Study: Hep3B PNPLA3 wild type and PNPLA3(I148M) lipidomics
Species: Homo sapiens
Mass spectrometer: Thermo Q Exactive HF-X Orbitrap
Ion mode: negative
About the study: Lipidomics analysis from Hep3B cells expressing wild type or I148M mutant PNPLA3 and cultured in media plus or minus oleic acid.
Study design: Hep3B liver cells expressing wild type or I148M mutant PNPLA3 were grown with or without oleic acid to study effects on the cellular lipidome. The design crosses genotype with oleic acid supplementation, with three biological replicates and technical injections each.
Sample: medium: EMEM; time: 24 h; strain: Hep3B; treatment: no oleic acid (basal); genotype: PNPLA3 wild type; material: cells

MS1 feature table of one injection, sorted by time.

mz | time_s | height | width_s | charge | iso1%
1502.0057 | 1151 | 3.8e4 | 15 | 1 | 70
712.4869 | 1152 | 1.4e5 | 12 | 1 | 40
541.4834 | 1152 | 8.7e4 | 20 | - | -
1651.9249 | 1152 | 4.7e4 | 13 | - | -
1531.9268 | 1152 | 4.1e4 | 16 | - | -
583.5301 | 1153 | 2.4e5 | 95 | - | -
481.3323 | 1153 | 1.1e5 | 66 | - | -
717.6114 | 1153 | 4.6e4 | 69 | - | -
299.9189 | 1153 | 2.8e5 | 135 | 1 | 16
565.5564 | 1153 | 2.3e5 | 93 | - | -
1517.9555 | 1153 | 6.2e4 | 8 | 1 | 51
579.5721 | 1154 | 1.6e5 | 107 | - | -
528.4698 | 1154 | 1.6e5 | 98 | - | -
1609.9518 | 1154 | 9.4e4 | 10 | - | -
1535.9409 | 1154 | 4.4e4 | 21 | 1 | 62
542.4860 | 1154 | 3.7e4 | 11 | - | -
462.3226 | 1155 | 5.5e4 | 19 | - | -
738.5827 | 1155 | 5.2e4 | 18 | - | -
725.4947 | 1156 | 1.7e5 | 8 | 2 | 87
1541.9637 | 1156 | 1.6e5 | 9 | 1 | 86
715.6127 | 1156 | 8.7e4 | 127 | - | -
236.1051 | 1156 | 7.3e4 | 65 | - | -
862.6847 | 1156 | 6.9e4 | 4 | 1 | 65
1677.9373 | 1156 | 4.3e4 | 13 | - | -
248.9725 | 1157 | 3.2e5 | 296 | - | -
555.4983 | 1157 | 3.2e5 | 95 | - | -
566.5599 | 1157 | 1.0e5 | 75 | - | -
1610.9523 | 1157 | 7.6e4 | 11 | 1 | 61
708.6887 | 1157 | 6.9e4 | 5 | 1 | 54
221.1543 | 1157 | 5.8e4 | 65 | - | -
214.4227 | 1158 | 6.2e4 | 12 | - | -
1294.1257 | 1158 | 5.4e4 | 5 | 1 | 126
727.6000 | 1160 | 6.0e4 | 20 | - | -
757.6466 | 1160 | 4.3e4 | 84 | - | -
1387.9631 | 1160 | 4.7e4 | 11 | - | -
1478.0082 | 1161 | 1.7e5 | 11 | 1 | 81
1413.9791 | 1161 | 1.5e5 | 10 | 1 | 81
1499.9908 | 1161 | 4.3e4 | 14 | - | -
239.1287 | 1162 | 4.5e4 | 33 | - | -
1439.9949 | 1163 | 2.5e5 | 10 | 1 | 68
1462.9811 | 1163 | 4.7e4 | 9 | 1 | 52
248.8867 | 1164 | 7.6e4 | 38 | - | -
511.4732 | 1164 | 5.2e4 | 91 | - | -
849.7755 | 1165 | 6.3e4 | 4 | - | -
214.4195 | 1165 | 4.8e4 | 6 | - | -
1442.0024 | 1166 | 9.4e4 | 9 | 1 | 45
848.7721 | 1166 | 6.5e4 | 6 | - | -
822.7562 | 1166 | 6.0e4 | 4 | - | -
1461.9751 | 1166 | 4.3e4 | 9 | - | -
1466.0133 | 1168 | 6.0e4 | 9 | 1 | 103
1592.3771 | 1170 | 4.9e4 | 6 | 1 | 151
748.6185 | 1170 | 4.1e4 | 59 | - | -
687.4838 | 1170 | 3.8e4 | 15 | - | -
1491.9486 | 1171 | 3.9e4 | 12 | - | -
975.9077 | 1171 | 3.7e4 | 4 | - | -
1375.9635 | 1172 | 2.2e5 | 13 | 1 | 87
995.8760 | 1172 | 1.8e5 | 6 | 1 | 73
1063.8612 | 1172 | 6.5e4 | 5 | 1 | 75
1349.9481 | 1173 | 5.5e4 | 14 | 1 | 93
1013.8257 | 1173 | 3.7e4 | 20 | - | -
1517.9623 | 1174 | 5.2e4 | 12 | 1 | 84
1294.1238 | 1175 | 4.5e4 | 6 | - | -
727.0042 | 1175 | 3.6e4 | 4 | - | -
713.4946 | 1176 | 5.7e4 | 17 | - | -
1476.9950 | 1176 | 1.0e5 | 13 | - | -
1543.9767 | 1178 | 4.9e4 | 10 | 1 | 66
271.2280 | 1180 | 4.0e4 | 100 | - | -
486.4227 | 1180 | 4.0e4 | 21 | - | -
373.0498 | 1180 | 3.8e4 | 16 | - | -
274.9766 | 1181 | 2.0e5 | 39 | - | -
612.5637 | 1181 | 1.1e5 | 34 | - | -
430.0690 | 1181 | 1.0e5 | 17 | - | -
407.1687 | 1181 | 9.0e4 | 76 | - | -
470.9719 | 1181 | 8.7e4 | 12 | - | -
248.9883 | 1181 | 7.7e4 | 14 | - | -
248.9362 | 1181 | 6.5e4 | 13 | - | -
308.9159 | 1181 | 5.7e4 | 8 | - | -
368.8892 | 1181 | 5.3e4 | 11 | - | -
530.8672 | 1181 | 4.6e4 | 11 | - | -
726.5020 | 1181 | 4.4e4 | 12 | - | -
469.9130 | 1181 | 4.3e4 | 14 | - | -
285.9087 | 1181 | 4.3e4 | 5 | - | -
330.9934 | 1181 | 4.0e4 | 13 | - | -
285.0313 | 1181 | 3.8e4 | 18 | - | -
600.9301 | 1181 | 3.8e4 | 8 | - | -
249.0300 | 1182 | 1.9e5 | 6 | - | -
204.9699 | 1182 | 1.9e5 | 10 | - | -
286.0268 | 1182 | 1.8e5 | 10 | - | -
607.6036 | 1182 | 1.4e5 | 106 | - | -
514.8927 | 1182 | 1.4e5 | 13 | - | -
250.1085 | 1182 | 1.2e5 | 9 | - | -
247.8197 | 1182 | 1.2e5 | 10 | - | -
248.9797 | 1182 | 9.4e4 | 10 | - | -
623.5983 | 1182 | 6.6e4 | 5 | - | -
1480.0181 | 1182 | 5.8e4 | 13 | 1 | 64
464.9545 | 1182 | 5.0e4 | 11 | - | -
488.8931 | 1182 | 4.9e4 | 13 | - | -
372.9014 | 1182 | 4.8e4 | 10 | - | -
713.9966 | 1182 | 4.5e4 | 11 | - | -
376.9037 | 1182 | 4.4e4 | 5 | - | -
420.9053 | 1182 | 4.0e4 | 9 | - | -
436.8769 | 1182 | 3.9e4 | 11 | - | -
265.1478 | 1182 | 3.8e4 | 14 | - | -
265.9506 | 1182 | 3.7e4 | 13 | - | -
532.9424 | 1182 | 3.6e4 | 12 | - | -
446.9056 | 1183 | 2.4e5 | 10 | - | -
306.9190 | 1183 | 1.5e5 | 12 | - | -
332.9218 | 1183 | 1.2e5 | 13 | - | -
442.8939 | 1183 | 1.0e5 | 13 | - | -
214.4228 | 1183 | 9.5e4 | 19 | - | -
362.9411 | 1183 | 9.5e4 | 11 | - | -
556.8801 | 1183 | 6.4e4 | 12 | - | -
248.9843 | 1183 | 6.2e4 | 8 | - | -
248.9273 | 1183 | 6.1e4 | 17 | - | -
404.9292 | 1183 | 6.1e4 | 11 | - | -
333.9379 | 1183 | 6.1e4 | 14 | - | -
462.8800 | 1183 | 5.5e4 | 7 | - | -
371.9012 | 1183 | 5.5e4 | 8 | - | -
918.7172 | 1183 | 5.1e4 | 27 | 1 | 57
401.9253 | 1183 | 5.0e4 | 12 | - | -
506.9815 | 1183 | 5.0e4 | 14 | - | -
396.9672 | 1183 | 4.9e4 | 8 | - | -
300.9020 | 1183 | 4.4e4 | 6 | - | -
514.4542 | 1183 | 4.2e4 | 50 | - | -
581.1376 | 1183 | 4.0e4 | 34 | - | -
443.0618 | 1183 | 3.9e4 | 19 | - | -
444.8910 | 1183 | 3.9e4 | 11 | - | -
298.9572 | 1183 | 3.9e4 | 12 | - | -
268.9543 | 1183 | 3.6e4 | 7 | - | -
248.9480 | 1183 | 2.0e5 | 9 | - | -
536.8840 | 1183 | 1.5e5 | 25 | - | -
588.8976 | 1183 | 1.4e5 | 34 | - | -
248.9757 | 1183 | 1.2e5 | 9 | - | -
468.8962 | 1183 | 1.1e5 | 12 | - | -
436.9492 | 1183 | 8.6e4 | 12 | - | -
430.9281 | 1183 | 6.4e4 | 16 | - | -
336.9414 | 1183 | 5.7e4 | 9 | - | -
1390.9814 | 1183 | 4.4e4 | 10 | - | -
674.9344 | 1183 | 4.3e4 | 14 | - | -
394.8916 | 1183 | 3.7e4 | 12 | - | -
604.8719 | 1184 | 5.7e4 | 28 | - | -
317.9511 | 1184 | 5.2e4 | 14 | - | -
297.0589 | 1184 | 4.6e4 | 55 | - | -
874.7872 | 1184 | 4.2e4 | 9 | - | -
249.0359 | 1185 | 1.4e5 | 11 | - | -
650.8679 | 1185 | 4.4e4 | 27 | - | -
656.8851 | 1186 | 1.5e5 | 32 | - | -
582.8805 | 1186 | 8.5e4 | 15 | - | -
273.9804 | 1186 | 5.7e4 | 34 | - | -
597.5456 | 1186 | 4.9e4 | 26 | - | -
1415.9928 | 1186 | 4.8e4 | 9 | 1 | 108
1389.9771 | 1187 | 4.8e4 | 10 | - | -
1442.0085 | 1187 | 4.7e4 | 16 | 1 | 97
672.8593 | 1187 | 4.2e4 | 33 | - | -
624.8682 | 1188 | 5.6e4 | 33 | - | -
578.8689 | 1188 | 5.2e4 | 34 | - | -
1294.1246 | 1190 | 1.0e5 | 6 | 1 | 85
714.6239 | 1190 | 4.0e4 | 26 | - | -
770.9606 | 1190 | 3.6e4 | 23 | - | -
794.6321 | 1190 | 7.1e4 | 13 | - | -
757.6464 | 1190 | 4.8e4 | 31 | - | -
859.5877 | 1191 | 1.2e5 | 11 | - | -
815.6040 | 1191 | 6.7e4 | 12 | - | -
797.6025 | 1192 | 2.1e5 | 10 | - | -
248.8912 | 1192 | 8.5e4 | 9 | - | -
769.5706 | 1192 | 3.6e4 | 11 | - | -
777.6344 | 1193 | 4.0e4 | 6 | 1 | 65
814.6011 | 1194 | 2.0e5 | 13 | - | -
793.6287 | 1194 | 1.3e5 | 11 | - | -
860.5912 | 1194 | 7.5e4 | 9 | 1 | 44
839.6188 | 1194 | 4.3e4 | 10 | - | -
462.3227 | 1194 | 4.1e4 | 17 | - | -
717.6120 | 1194 | 4.1e4 | 25 | - | -
1095.8529 | 1194 | 4.0e4 | 20 | 1 | 65
1017.8367 | 1194 | 3.7e4 | 11 | - | -
737.5806 | 1195 | 9.0e4 | 14 | 1 | 46
608.6070 | 1195 | 6.5e4 | 101 | - | -
843.5924 | 1195 | 5.3e4 | 21 | - | -
640.5950 | 1195 | 5.0e4 | 43 | - | -
572.9243 | 1197 | 5.7e4 | 9 | - | -
761.6047 | 1197 | 4.4e4 | 20 | - | -
1493.9641 | 1197 | 4.1e4 | 11 | 1 | 104
723.6860 | 1197 | 3.9e4 | 20 | - | -
593.5879 | 1198 | 1.7e5 | 117 | - | -
1426.9815 | 1198 | 1.3e5 | 14 | - | -
569.5143 | 1198 | 7.3e4 | 49 | - | -
510.8812 | 1198 | 6.7e4 | 26 | - | -
701.9970 | 1198 | 4.5e4 | 4 | - | -
213.9104 | 1198 | 4.0e4 | 55 | - | -
1430.0089 | 1198 | 2.2e5 | 12 | 1 | 72
1377.9788 | 1198 | 1.2e5 | 13 | 1 | 99
584.5330 | 1198 | 1.0e5 | 97 | - | -
248.9761 | 1198 | 9.0e4 | 8 | - | -
248.9844 | 1198 | 5.9e4 | 14 | - | -
330.9932 | 1198 | 4.4e4 | 10 | - | -
410.9514 | 1198 | 4.2e4 | 32 | - | -
611.5617 | 1199 | 1.8e5 | 93 | - | -
1456.0220 | 1199 | 1.3e5 | 14 | 1 | 65
374.9065 | 1199 | 1.2e5 | 9 | - | -
513.4513 | 1199 | 1.0e5 | 76 | - | -
538.9596 | 1199 | 9.6e4 | 10 | - | -
667.6239 | 1199 | 7.3e4 | 28 | - | -
1481.0302 | 1199 | 4.6e4 | 12 | - | -
649.5107 | 1199 | 4.2e4 | 24 | - | -
572.8534 | 1199 | 3.8e4 | 10 | - | -
850.7870 | 1200 | 5.0e4 | 4 | - | -
692.8555 | 1201 | 4.3e4 | 11 | - | -
248.8922 | 1202 | 6.4e4 | 6 | - | -
664.6698 | 1202 | 4.4e4 | 32 | - | -
594.5912 | 1203 | 7.8e4 | 79 | - | -
244.9005 | 1204 | 1.1e5 | 126 | - | -
300.9199 | 1205 | 3.7e4 | 21 | - | -
798.6058 | 1205 | 1.3e5 | 8 | - | -
777.6338 | 1205 | 4.0e4 | 10 | - | -
861.5930 | 1206 | 3.6e4 | 7 | - | -
724.8726 | 1207 | 4.6e4 | 32 | - | -
839.6188 | 1207 | 4.0e4 | 7 | - | -
811.5811 | 1207 | 3.7e4 | 6 | - | -
702.5870 | 1208 | 7.5e4 | 32 | - | -
315.2537 | 1208 | 3.9e4 | 16 | - | -
504.9363 | 1210 | 2.5e5 | 8 | - | -
249.0292 | 1210 | 1.2e5 | 4 | - | -
296.8927 | 1210 | 6.8e4 | 7 | - | -
606.9472 | 1210 | 6.5e4 | 6 | - | -
243.1599 | 1210 | 4.7e4 | 9 | - | -
369.9647 | 1210 | 4.4e4 | 19 | - | -
352.9879 | 1210 | 3.9e4 | 18 | - | -
446.9056 | 1211 | 1.8e5 | 6 | - | -
306.9190 | 1211 | 1.8e5 | 6 | - | -
400.9090 | 1211 | 1.5e5 | 5 | - | -
402.9845 | 1211 | 1.3e5 | 7 | - | -
308.9160 | 1211 | 6.4e4 | 7 | - | -
386.9395 | 1211 | 6.4e4 | 8 | - | -
333.9380 | 1211 | 5.6e4 | 8 | - | -
430.9280 | 1211 | 5.5e4 | 6 | - | -
488.8930 | 1211 | 5.1e4 | 3 | - | -
367.9605 | 1211 | 5.0e4 | 7 | - | -
216.9805 | 1211 | 4.5e4 | 7 | - | -
440.8892 | 1211 | 4.3e4 | 5 | - | -
226.9848 | 1211 | 3.9e4 | 13 | - | -
233.9896 | 1211 | 3.8e4 | 32 | - | -
709.1628 | 1211 | 3.8e4 | 12 | - | -
439.8877 | 1211 | 3.8e4 | 8 | - | -
462.8799 | 1211 | 3.7e4 | 14 | - | -
248.9449 | 1212 | 3.2e5 | 16 | - | -
248.9405 | 1212 | 1.0e5 | 17 | - | -
248.9843 | 1212 | 1.0e5 | 5 | - | -
248.9317 | 1212 | 7.4e4 | 6 | - | -
1418.0111 | 1212 | 5.4e4 | 11 | 1 | 59
328.9802 | 1212 | 4.5e4 | 18 | - | -
372.9016 | 1212 | 4.4e4 | 28 | - | -
464.9548 | 1212 | 4.3e4 | 6 | - | -
250.1159 | 1212 | 4.1e4 | 7 | - | -
431.0297 | 1212 | 4.0e4 | 21 | - | -
207.1022 | 1212 | 3.8e4 | 11 | - | -
210.9686 | 1213 | 4.1e4 | 15 | - | -
901.7502 | 1214 | 1.6e5 | 9 | - | -
336.9413 | 1214 | 8.7e4 | 12 | - | -
285.9086 | 1214 | 5.9e4 | 14 | - | -
299.0262 | 1214 | 4.7e4 | 6 | - | -
224.9988 | 1214 | 3.6e4 | 11 | - | -
239.0922 | 1215 | 7.9e4 | 32 | - | -
215.0045 | 1215 | 5.2e4 | 11 | - | -
865.7053 | 1215 | 4.2e4 | 4 | - | -
225.8967 | 1215 | 3.7e4 | 10 | - | -
226.9655 | 1216 | 2.9e5 | 11 | 1 | 15
362.9409 | 1216 | 1.4e5 | 14 | - | -
225.0072 | 1216 | 8.5e4 | 10 | - | -
268.9543 | 1216 | 4.5e4 | 12 | - | -
293.1758 | 1217 | 2.7e5 | 213 | - | -
248.8915 | 1217 | 1.4e5 | 12 | - | -
404.9291 | 1217 | 9.4e4 | 13 | - | -
902.7537 | 1217 | 8.8e4 | 8 | - | -
927.7656 | 1217 | 6.1e4 | 4 | 1 | 83
260.9160 | 1217 | 4.1e4 | 6 | - | -
248.9795 | 1218 | 9.5e4 | 12 | - | -
429.1505 | 1218 | 7.1e4 | 11 | - | -
394.8921 | 1218 | 5.4e4 | 8 | - | -
313.2383 | 1218 | 4.8e4 | 35 | - | -
250.1085 | 1219 | 1.3e5 | 14 | - | -
298.9572 | 1219 | 4.6e4 | 28 | - | -
277.1444 | 1219 | 4.5e4 | 34 | - | -
431.0300 | 1219 | 3.6e4 | 25 | - | -
332.9218 | 1219 | 1.6e5 | 20 | - | -
238.9315 | 1219 | 1.5e5 | 26 | - | -
247.8196 | 1219 | 1.5e5 | 7 | - | -
348.9539 | 1219 | 1.3e5 | 26 | - | -
214.4186 | 1219 | 1.0e5 | 5 | - | -
227.9814 | 1219 | 6.8e4 | 40 | - | -
396.9675 | 1219 | 5.1e4 | 9 | - | -
330.9932 | 1219 | 4.4e4 | 14 | - | -
402.8843 | 1219 | 4.2e4 | 15 | - | -
299.2591 | 1219 | 4.0e4 | 43 | - | -
396.8908 | 1219 | 3.9e4 | 20 | - | -
204.9699 | 1220 | 2.1e5 | 10 | - | -
300.9751 | 1220 | 1.9e5 | 306 | - | -
400.9091 | 1220 | 1.6e5 | 25 | - | -
635.6347 | 1220 | 1.1e5 | 106 | - | -
234.9292 | 1220 | 7.3e4 | 23 | - | -
435.8938 | 1220 | 6.3e4 | 21 | - | -
265.9505 | 1220 | 4.6e4 | 17 | - | -
328.9035 | 1220 | 4.4e4 | 27 | - | -
557.5030 | 1220 | 4.2e4 | 9 | - | -
621.6191 | 1221 | 1.6e5 | 79 | 1 | 52
1432.0252 | 1221 | 9.6e4 | 14 | 1 | 72
667.6234 | 1221 | 8.1e4 | 24 | - | -
333.9379 | 1221 | 7.8e4 | 22 | - | -
367.9606 | 1221 | 7.2e4 | 21 | - | -
695.6545 | 1221 | 5.8e4 | 25 | - | -
240.9283 | 1221 | 5.5e4 | 7 | - | -
272.0192 | 1221 | 5.1e4 | 11 | - | -
231.9853 | 1221 | 4.9e4 | 29 | - | -
418.9587 | 1221 | 3.8e4 | 22 | - | -
486.0028 | 1221 | 3.8e4 | 29 | - | -
402.9845 | 1222 | 1.8e5 | 25 | - | -
1406.0098 | 1222 | 1.1e5 | 13 | 1 | 78
442.8939 | 1223 | 1.1e5 | 21 | - | -
500.4386 | 1223 | 1.0e5 | 27 | - | -
469.9129 | 1223 | 4.9e4 | 17 | - | -
582.5314 | 1223 | 3.6e4 | 21 | - | -
650.8682 | 1224 | 4.2e4 | 16 | - | -
600.9299 | 1224 | 4.1e4 | 19 | - | -
860.5911 | 1224 | 3.7e4 | 7 | - | -
797.6023 | 1225 | 1.2e5 | 9 | - | -
724.8735 | 1225 | 5.1e4 | 6 | - | -
715.6133 | 1226 | 7.1e4 | 19 | 1 | 49
719.5862 | 1226 | 5.9e4 | 9 | - | -
794.6329 | 1226 | 4.3e4 | 5 | - | -
392.9560 | 1226 | 3.9e4 | 9 | - | -
401.9254 | 1228 | 6.7e4 | 14 | - | -
498.9166 | 1228 | 5.0e4 | 8 | - | -
443.0618 | 1228 | 4.0e4 | 20 | - | -
334.9971 | 1228 | 1.9e5 | 28 | - | -
536.8839 | 1228 | 1.7e5 | 23 | - | -
514.8928 | 1228 | 1.6e5 | 22 | - | -
376.9036 | 1228 | 5.4e4 | 21 | - | -
738.5826 | 1228 | 5.1e4 | 15 | - | -
323.9091 | 1228 | 3.8e4 | 8 | - | -
374.9066 | 1229 | 1.4e5 | 22 | - | -
470.9719 | 1229 | 1.3e5 | 22 | - | -
468.8965 | 1229 | 1.2e5 | 22 | - | -
214.4177 | 1229 | 7.9e4 | 7 | - | -
640.5951 | 1229 | 6.6e4 | 20 | - | -
273.9804 | 1229 | 6.3e4 | 21 | - | -
556.8807 | 1229 | 5.9e4 | 21 | - | -
239.1288 | 1229 | 3.6e4 | 97 | - | -
306.9189 | 1230 | 2.2e5 | 23 | - | -
462.8800 | 1230 | 5.3e4 | 4 | - | -
514.4544 | 1230 | 4.2e4 | 21 | - | -
300.9019 | 1230 | 3.9e4 | 28 | - | -
486.4229 | 1230 | 3.8e4 | 16 | - | -
540.9051 | 1230 | 3.7e4 | 18 | - | -
243.1599 | 1230 | 3.6e4 | 33 | - | -
446.9056 | 1231 | 2.2e5 | 24 | - | -
248.8876 | 1231 | 1.9e5 | 6 | - | -
436.9492 | 1231 | 9.6e4 | 22 | - | -
464.9546 | 1231 | 5.5e4 | 15 | - | -
640.9116 | 1231 | 4.2e4 | 17 | - | -
497.4393 | 1231 | 3.6e4 | 15 | - | -
499.4354 | 1232 | 2.9e5 | 27 | - | -
639.5928 | 1232 | 1.2e5 | 24 | - | -
538.9592 | 1232 | 1.0e5 | 21 | - | -
582.8804 | 1232 | 8.1e4 | 21 | - | -
510.8812 | 1232 | 7.8e4 | 21 | - | -
604.8719 | 1232 | 6.2e4 | 19 | - | -
368.8893 | 1232 | 5.4e4 | 22 | - | -
352.9879 | 1232 | 5.3e4 | 18 | - | -
723.6862 | 1232 | 4.6e4 | 24 | - | -
460.9434 | 1232 | 4.3e4 | 18 | - | -
390.8808 | 1232 | 3.7e4 | 15 | - | -
274.9766 | 1233 | 2.0e5 | 22 | - | -
457.3883 | 1233 | 7.1e4 | 26 | - | -
488.8932 | 1233 | 5.4e4 | 22 | - | -
763.6048 | 1233 | 5.0e4 | 17 | - | -
578.8689 | 1234 | 6.8e4 | 20 | - | -
674.9343 | 1234 | 5.0e4 | 18 | - | -
249.0287 | 1235 | 1.2e5 | 7 | - | -
606.9471 | 1235 | 6.5e4 | 20 | - | -
625.5770 | 1235 | 4.7e4 | 17 | - | -
813.5975 | 1235 | 2.2e5 | 19 | 1 | 50
762.6016 | 1235 | 9.3e4 | 21 | - | -
793.6296 | 1235 | 8.6e4 | 7 | 1 | 70
612.5639 | 1235 | 7.6e4 | 25 | - | -
624.8683 | 1235 | 6.8e4 | 16 | - | -
798.6063 | 1235 | 6.4e4 | 8 | - | -
453.9259 | 1235 | 5.0e4 | 25 | - | -
714.6237 | 1235 | 4.5e4 | 20 | - | -
646.8564 | 1235 | 4.5e4 | 17 | - | -
683.6556 | 1235 | 4.1e4 | 5 | - | -
656.8850 | 1236 | 1.7e5 | 21 | - | -
735.5813 | 1236 | 1.7e5 | 22 | 1 | 57
584.5328 | 1236 | 1.1e5 | 25 | - | -
930.8499 | 1236 | 8.6e4 | 11 | 1 | 54
859.5870 | 1236 | 8.4e4 | 9 | 1 | 63
956.8649 | 1236 | 7.2e4 | 7 | 1 | 67
410.9514 | 1236 | 6.7e4 | 18 | - | -
482.3357 | 1236 | 4.7e4 | 5 | - | -
206.9420 | 1236 | 4.6e4 | 27 | - | -
672.8596 | 1236 | 4.5e4 | 17 | - | -
692.8557 | 1236 | 4.0e4 | 5 | - | -
